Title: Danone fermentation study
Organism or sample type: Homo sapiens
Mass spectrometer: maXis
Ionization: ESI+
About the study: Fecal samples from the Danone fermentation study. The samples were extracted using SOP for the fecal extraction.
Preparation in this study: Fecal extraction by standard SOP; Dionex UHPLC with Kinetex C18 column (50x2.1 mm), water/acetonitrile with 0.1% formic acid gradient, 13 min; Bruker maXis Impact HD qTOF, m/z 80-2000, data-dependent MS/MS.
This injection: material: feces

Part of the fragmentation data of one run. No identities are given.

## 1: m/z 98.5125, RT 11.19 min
Ion m/z,Relative intensity
80.973,3
86.957,4
87.006,100
87.072,3
88.008,4
89.964,3
90.944,5
95.011,5
96.009,82
97.011,15

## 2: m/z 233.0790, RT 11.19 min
Ion m/z,Relative intensity
96.010,8
105.033,6
113.963,10
152.903,7
168.913,5
170.917,13
176.898,5
186.929,6
188.925,16
193.928,11
196.889,7
209.069,11
209.947,12
210.942,5
211.939,33
213.944,6
218.074,6
233.080,100

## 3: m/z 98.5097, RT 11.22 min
Ion m/z,Relative intensity
77.999,10
81.935,3
83.951,3
86.009,9
87.004,88
87.029,5
88.007,4
88.953,3
89.949,3
90.949,16
95.013,9
96.010,100

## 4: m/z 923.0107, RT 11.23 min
Ion m/z,Relative intensity
245.935,7
246.917,9
247.936,6
250.913,7
259.938,5
319.936,8
321.930,20
341.933,6
433.947,6
565.965,27
657.960,5
677.979,32
678.974,12
789.815,6
789.989,56
790.985,13
808.004,7
923.011,100

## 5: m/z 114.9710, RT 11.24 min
Ion m/z,Relative intensity
74.942,3
90.909,1
90.947,100
91.947,2
92.948,5
100.943,14
102.940,3
102.966,1
108.957,29
109.957,3

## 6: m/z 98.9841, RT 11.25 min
Ion m/z,Relative intensity
77.999,5
87.004,64
88.984,4
90.948,14
96.009,89
96.083,2
97.011,7
98.983,100

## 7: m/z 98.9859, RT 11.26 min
Ion m/z,Relative intensity
78.000,15
87.004,87
87.991,5
88.007,10
88.950,3
89.968,3
90.945,6
96.011,100
96.132,3
97.008,4
98.984,80

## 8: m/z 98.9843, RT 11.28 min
Ion m/z,Relative intensity
86.007,5
87.004,50
87.077,5
90.952,3
91.950,3
96.008,53
97.007,15
98.984,100

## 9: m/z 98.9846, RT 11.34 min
Ion m/z,Relative intensity
87.004,52
88.004,13
89.951,5
90.930,5
90.947,16
96.009,47
97.013,13
98.983,100

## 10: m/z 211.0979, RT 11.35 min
Ion m/z,Relative intensity
99.086,7
105.032,27
130.086,5
143.995,6
149.060,100
150.065,22
152.899,6
165.934,5
167.122,5
186.973,7
190.961,7
192.890,5
193.877,6
193.930,14
197.896,5
197.929,8
204.963,8
205.019,8

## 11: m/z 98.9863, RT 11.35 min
Ion m/z,Relative intensity
87.004,47
88.005,6
96.009,99
96.061,6
97.010,6
98.985,100

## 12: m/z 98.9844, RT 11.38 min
Ion m/z,Relative intensity
77.998,6
80.978,9
87.004,58
90.948,8
96.009,37
97.009,5
98.985,100

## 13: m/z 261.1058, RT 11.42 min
Ion m/z,Relative intensity
143.013,7
196.960,12
208.988,7
221.979,7
225.139,6
225.872,11
237.000,7
238.936,7
240.909,6
241.090,7
250.915,8
261.110,100

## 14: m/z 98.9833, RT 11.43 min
Ion m/z,Relative intensity
87.005,44
88.005,5
90.946,6
96.010,26
97.009,5
98.984,100

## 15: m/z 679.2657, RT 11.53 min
Ion m/z,Relative intensity
105.030,7
332.770,11
337.106,57
338.105,20
344.163,8
365.136,100
366.145,21
370.853,5
459.374,7
464.459,8
539.907,6
543.808,6
573.047,7
581.328,10
585.327,11
586.714,7
601.334,8
635.861,8

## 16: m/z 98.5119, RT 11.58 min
Ion m/z,Relative intensity
78.000,6
87.004,91
90.951,6
95.014,17
96.009,100

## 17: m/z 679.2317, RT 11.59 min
Ion m/z,Relative intensity
149.062,8
224.980,8
233.086,7
328.863,7
337.104,69
338.112,30
344.865,7
356.807,9
365.135,100
365.397,7
366.147,25
450.697,9
475.862,7
567.706,8
572.046,7
584.410,8
607.856,9
609.452,16

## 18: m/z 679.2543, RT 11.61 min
Ion m/z,Relative intensity
153.005,6
268.876,7
337.107,53
338.109,11
365.135,100
366.142,20
367.138,12
380.049,9
492.076,7
534.971,6
573.008,6
574.380,9
579.114,7
612.670,7
619.340,6
626.631,9
627.104,7
662.021,10

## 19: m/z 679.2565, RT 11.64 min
Ion m/z,Relative intensity
105.039,8
290.320,5
298.789,7
302.210,7
337.108,64
338.115,8
338.168,8
339.109,6
365.137,100
366.092,7
366.135,26
382.759,5
444.416,6
467.001,5
475.875,6
517.742,7
623.452,8
660.999,5

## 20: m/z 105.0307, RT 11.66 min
Ion m/z,Relative intensity
77.039,6
95.049,11
96.051,5
105.035,100

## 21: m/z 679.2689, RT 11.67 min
Ion m/z,Relative intensity
337.049,6
337.108,42
338.103,18
361.203,6
365.088,8
365.139,100
366.147,24
367.138,9
418.927,6
450.713,6
524.775,6
556.618,6
573.675,6
576.674,6
587.062,5
594.200,13
651.602,7
658.842,6

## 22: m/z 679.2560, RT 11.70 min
Ion m/z,Relative intensity
163.076,13
207.221,12
230.124,9
244.098,9
283.020,12
337.105,57
338.109,10
365.138,100
366.132,16
405.021,8
470.773,14
514.735,9
561.874,8
583.171,9
617.395,9
629.370,8
648.662,9
653.509,10

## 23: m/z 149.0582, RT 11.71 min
Ion m/z,Relative intensity
83.087,1
105.033,14
113.967,1
122.016,1
124.018,1
132.006,1
134.098,1
135.072,1
135.105,1
140.924,1
142.994,2
147.037,2
149.059,100

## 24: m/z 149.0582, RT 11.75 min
Ion m/z,Relative intensity
103.994,1
105.032,14
106.996,1
115.969,1
117.033,1
123.964,1
124.998,1
126.999,1
130.016,1
132.001,1
134.097,1
135.099,2
140.944,1
149.059,100

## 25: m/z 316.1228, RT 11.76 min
Ion m/z,Relative intensity
105.032,11
122.919,1
149.059,100
150.062,16
151.065,2
295.237,1
313.896,2

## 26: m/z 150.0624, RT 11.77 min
Ion m/z,Relative intensity
77.040,11
85.943,10
99.004,9
105.033,100
106.036,20
113.964,8
121.959,8
126.971,11
127.019,13
128.050,16
130.966,8
134.095,10
135.107,49
140.927,9
140.952,8
146.028,9
150.063,53

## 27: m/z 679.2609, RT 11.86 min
Ion m/z,Relative intensity
149.057,4
160.989,4
271.705,5
304.098,5
337.104,74
338.109,16
365.133,100
366.137,25
367.147,8
419.765,4
439.304,5
439.803,5
467.066,5
495.783,5
548.291,5
566.764,5
615.242,5
631.621,5

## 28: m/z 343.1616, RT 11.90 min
Ion m/z,Relative intensity
105.035,29
118.069,4
125.095,8
150.983,4
163.076,100
164.081,13
174.987,4
197.028,4
239.002,4
244.887,4
267.054,4
283.028,5
290.993,4
296.810,4
316.856,4
322.383,7
324.916,4
333.067,4

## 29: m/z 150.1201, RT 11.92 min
Ion m/z,Relative intensity
105.037,77
106.040,89
107.952,42
122.016,32
131.930,38
135.106,100
136.108,81

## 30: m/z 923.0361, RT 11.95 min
Ion m/z,Relative intensity
229.922,10
238.959,8
245.933,8
247.934,27
248.914,10
250.911,7
321.931,20
339.942,14
342.925,9
433.938,12
451.961,8
545.956,12
565.969,24
566.946,7
657.976,11
677.975,52
789.989,100
790.990,13

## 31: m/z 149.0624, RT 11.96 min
Ion m/z,Relative intensity
95.049,2
105.033,16
131.009,2
134.095,1
135.102,1
149.059,100

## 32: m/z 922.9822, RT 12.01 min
Ion m/z,Relative intensity
229.921,15
245.938,11
247.931,35
250.912,10
291.947,10
319.933,14
321.926,17
431.950,9
433.946,10
454.928,10
545.957,13
565.962,21
566.944,11
567.973,9
677.978,77
678.968,11
789.992,100
790.996,12

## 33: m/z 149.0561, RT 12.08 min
Ion m/z,Relative intensity
97.009,2
99.001,2
105.034,15
105.961,2
134.070,1
135.104,1
149.060,100

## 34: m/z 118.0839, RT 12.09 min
Ion m/z,Relative intensity
76.932,10
104.944,4
112.955,6
118.087,100

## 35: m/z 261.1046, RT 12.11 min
Ion m/z,Relative intensity
146.959,45
167.140,55
179.005,100
200.926,70
209.148,55
214.928,80
217.072,80
236.947,65
239.952,95
254.850,65

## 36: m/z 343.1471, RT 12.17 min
Ion m/z,Relative intensity
95.053,3
105.034,44
131.089,5
143.105,4
163.074,100
164.078,21
168.994,4
213.990,3
227.172,4
238.997,4
245.941,5
267.048,3
271.850,4
272.964,4
280.927,3
283.023,5
341.364,3

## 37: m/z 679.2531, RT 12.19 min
Ion m/z,Relative intensity
206.973,5
244.110,6
337.104,36
338.110,6
342.899,7
364.979,5
365.140,100
366.136,42
367.138,6
403.974,7
466.997,7
534.776,6
536.698,5
542.608,6
588.858,5
614.135,7
621.458,5
637.633,9

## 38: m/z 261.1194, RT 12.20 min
Ion m/z,Relative intensity
101.061,56
190.963,100
213.977,97
214.931,69
219.936,97
237.075,75
238.999,53
248.017,50
258.921,58
259.027,61

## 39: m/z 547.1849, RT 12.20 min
Ion m/z,Relative intensity
83.085,5
154.803,5
233.078,14
291.109,4
337.064,8
337.106,100
338.107,11
339.127,8
342.093,5
388.841,5
393.817,5
409.783,5
414.973,5
418.766,5
430.813,5
448.971,4
481.705,4
526.511,5

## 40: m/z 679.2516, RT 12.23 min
Ion m/z,Relative intensity
233.076,3
326.798,3
337.076,7
337.107,47
338.106,8
364.228,6
365.039,6
365.136,100
366.136,16
399.771,4
405.027,3
418.103,3
459.024,4
491.782,4
530.959,4
539.981,4
553.700,3
583.098,3

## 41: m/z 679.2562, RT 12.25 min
Ion m/z,Relative intensity
163.074,11
197.012,4
337.105,71
338.110,7
365.136,100
366.101,5
366.135,23
407.026,5
445.230,5
452.025,5
474.663,5
484.224,6
500.736,6
539.974,5
546.267,6
590.418,5
615.009,6
620.517,6

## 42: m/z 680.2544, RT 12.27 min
Ion m/z,Relative intensity
337.106,40
338.114,9
339.058,3
358.942,3
360.747,3
365.137,100
366.137,19
428.049,3
450.868,3
465.868,3
484.958,3
547.234,2
572.207,3
583.069,3
596.440,3
614.799,3
634.974,4
637.529,3

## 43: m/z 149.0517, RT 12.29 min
Ion m/z,Relative intensity
80.994,9
105.032,100
122.023,11
126.039,15
130.007,9
132.004,22
135.105,10
139.973,10

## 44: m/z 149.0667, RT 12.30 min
Ion m/z,Relative intensity
105.033,100
106.035,11
130.012,7
132.000,10
138.032,14
144.985,6

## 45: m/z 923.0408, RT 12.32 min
Ion m/z,Relative intensity
175.986,13
229.920,18
245.937,12
247.931,47
319.933,18
321.932,27
433.946,17
453.948,21
544.960,9
545.962,11
563.966,11
565.963,30
566.958,12
657.981,11
677.969,36
678.969,13
789.998,100
790.998,18

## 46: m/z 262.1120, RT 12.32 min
Ion m/z,Relative intensity
105.033,57
123.081,26
158.097,20
207.940,19
220.910,44
237.947,26
239.989,26
246.958,20
252.155,31
262.113,100

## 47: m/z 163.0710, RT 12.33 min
Ion m/z,Relative intensity
80.944,13
101.957,9
105.034,100
117.966,12
127.079,13
139.977,9
140.031,8
152.071,10

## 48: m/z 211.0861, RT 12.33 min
Ion m/z,Relative intensity
105.032,62
125.987,7
149.059,100
150.049,7
150.060,13
160.994,8
162.002,7
175.149,6
187.011,7
188.920,5
197.006,8

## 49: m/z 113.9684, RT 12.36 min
Ion m/z,Relative intensity
79.055,8
90.948,100
100.941,13
108.958,26

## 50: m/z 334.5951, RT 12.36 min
Ion m/z,Relative intensity
95.049,11
105.034,35
149.058,100
150.062,80
150.977,9
151.066,23
152.069,9
196.975,9
209.027,8
215.028,8
219.908,15
234.147,10
262.180,18
263.823,9
268.865,13
324.759,9
324.902,10
330.294,17

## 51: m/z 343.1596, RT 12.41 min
Ion m/z,Relative intensity
95.050,6
105.033,72
106.034,5
149.060,5
163.074,100
164.076,15
165.074,6
169.054,5
199.169,5
224.862,5
268.133,7
271.977,7
279.272,5
282.838,5
283.026,5
284.034,4
294.867,5
296.891,4

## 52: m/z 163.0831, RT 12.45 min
Ion m/z,Relative intensity
83.051,26
99.046,13
105.034,100
119.978,21
145.101,19
150.965,15

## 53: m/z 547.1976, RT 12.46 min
Ion m/z,Relative intensity
149.058,8
163.079,4
175.982,4
233.078,12
285.070,5
337.103,100
338.107,36
339.116,6
363.333,5
365.030,4
434.494,5
449.905,5
451.042,4
470.982,4
502.268,5
526.000,5
526.991,10
527.485,6

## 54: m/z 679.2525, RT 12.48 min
Ion m/z,Relative intensity
175.062,3
316.928,3
337.105,38
338.117,15
340.343,3
364.057,4
365.136,100
366.137,20
368.971,4
382.247,5
387.730,3
400.800,3
429.879,3
434.354,5
441.855,3
603.715,4
626.124,3
646.896,3

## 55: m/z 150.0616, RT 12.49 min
Ion m/z,Relative intensity
105.034,100
107.973,17
108.989,11
122.018,33
126.996,11
135.105,65
139.983,11
146.031,11
148.000,13
150.062,52

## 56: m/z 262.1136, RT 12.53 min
Ion m/z,Relative intensity
104.949,27
121.063,18
138.986,15
193.010,14
195.009,13
214.933,16
230.855,19
234.998,16
249.037,30
262.117,100

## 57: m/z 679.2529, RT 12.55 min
Ion m/z,Relative intensity
105.038,6
149.070,4
214.984,4
319.026,3
337.105,41
338.110,11
359.875,4
365.136,100
366.137,30
442.089,3
497.110,4
500.554,3
505.982,4
539.823,4
566.228,4
587.449,4
628.871,3
629.930,5

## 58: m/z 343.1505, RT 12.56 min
Ion m/z,Relative intensity
105.032,28
106.036,10
147.011,4
149.067,7
151.984,6
160.034,4
163.038,7
163.076,100
164.078,13
207.088,4
212.980,4
244.081,4
256.948,5
283.003,7
304.930,4
315.057,4
316.886,5
331.899,6

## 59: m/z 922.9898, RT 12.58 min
Ion m/z,Relative intensity
229.924,17
230.921,10
245.938,12
247.931,38
250.913,20
259.932,11
319.933,15
321.933,24
342.918,8
362.929,10
432.952,9
453.930,13
543.953,9
565.963,42
677.980,100
678.971,12
789.990,75
791.023,8

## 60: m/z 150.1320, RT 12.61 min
Ion m/z,Relative intensity
77.042,13
88.016,9
90.016,14
105.033,100
106.037,8
132.004,27
132.056,7
134.098,9
135.106,7
139.976,7
146.028,10

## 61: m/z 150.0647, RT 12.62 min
Ion m/z,Relative intensity
104.848,5
105.034,100
106.035,19
122.018,12
128.028,12
131.941,10
132.005,25
135.108,10
146.029,8
150.062,55

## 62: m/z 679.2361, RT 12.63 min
Ion m/z,Relative intensity
173.011,4
251.011,5
337.106,58
338.114,21
356.891,5
365.135,100
366.142,24
367.142,11
370.937,5
386.770,5
387.826,5
460.849,5
461.839,4
579.623,6
583.808,5
588.321,7
600.265,6
604.327,5

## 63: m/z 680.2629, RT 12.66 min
Ion m/z,Relative intensity
105.036,4
334.096,4
337.026,4
337.105,51
338.105,10
361.962,4
365.136,100
366.140,25
367.149,9
368.144,5
422.806,4
465.944,4
467.072,4
467.951,6
510.939,5
564.643,4
572.449,4
671.568,4

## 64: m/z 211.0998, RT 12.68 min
Ion m/z,Relative intensity
84.959,5
95.087,3
105.034,27
125.985,2
144.003,3
146.095,4
149.060,100
150.043,3
150.062,5
165.103,5
179.072,3
184.124,3
206.934,4
207.988,3

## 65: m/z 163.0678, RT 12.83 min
Ion m/z,Relative intensity
105.033,100
116.969,28
117.977,20
118.943,26
133.014,18
144.956,17
150.029,35
152.063,28
160.973,19

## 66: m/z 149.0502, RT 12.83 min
Ion m/z,Relative intensity
77.041,10
89.059,8
105.034,100
121.066,5
121.098,8
135.103,8
140.953,11

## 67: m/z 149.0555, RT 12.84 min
Ion m/z,Relative intensity
77.037,1
105.034,16
108.961,1
112.006,2
121.061,1
121.089,1
123.975,1
130.008,1
132.003,3
134.096,2
135.107,2
145.008,1
149.059,100

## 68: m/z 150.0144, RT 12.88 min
Ion m/z,Relative intensity
104.002,9
105.035,75
122.018,12
125.011,16
127.003,17
132.000,17
135.104,64
150.013,100

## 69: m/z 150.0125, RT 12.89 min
Ion m/z,Relative intensity
84.959,18
105.034,100
110.007,11
122.020,13
126.969,11
128.018,18
136.105,11
150.012,71

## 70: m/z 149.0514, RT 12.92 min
Ion m/z,Relative intensity
77.036,12
105.033,100
126.048,7
131.972,6
135.104,11

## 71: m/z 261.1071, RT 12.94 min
Ion m/z,Relative intensity
109.066,12
149.092,5
149.131,10
158.927,7
213.984,5
219.172,6
227.157,5
240.099,8
254.950,8
255.952,5
256.900,10
257.023,7
261.111,100

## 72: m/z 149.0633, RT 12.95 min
Ion m/z,Relative intensity
84.961,1
105.033,15
123.015,1
131.086,1
149.059,100

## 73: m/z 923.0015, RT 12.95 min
Ion m/z,Relative intensity
229.922,12
245.936,8
247.932,29
250.914,8
299.932,9
319.926,9
321.930,18
341.934,9
433.944,16
451.953,8
453.949,15
565.960,14
657.975,11
677.977,45
678.979,9
789.991,66
791.004,11
923.013,100

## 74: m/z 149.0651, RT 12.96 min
Ion m/z,Relative intensity
104.006,7
105.035,100
117.017,13
122.017,7
124.978,11
135.109,17

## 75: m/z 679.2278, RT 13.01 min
Ion m/z,Relative intensity
149.057,4
186.065,5
210.963,4
243.092,4
277.948,5
337.106,63
338.110,12
365.134,100
366.137,22
367.144,6
444.868,4
472.902,5
505.753,5
510.928,6
530.748,5
573.686,4
601.252,4
641.359,5
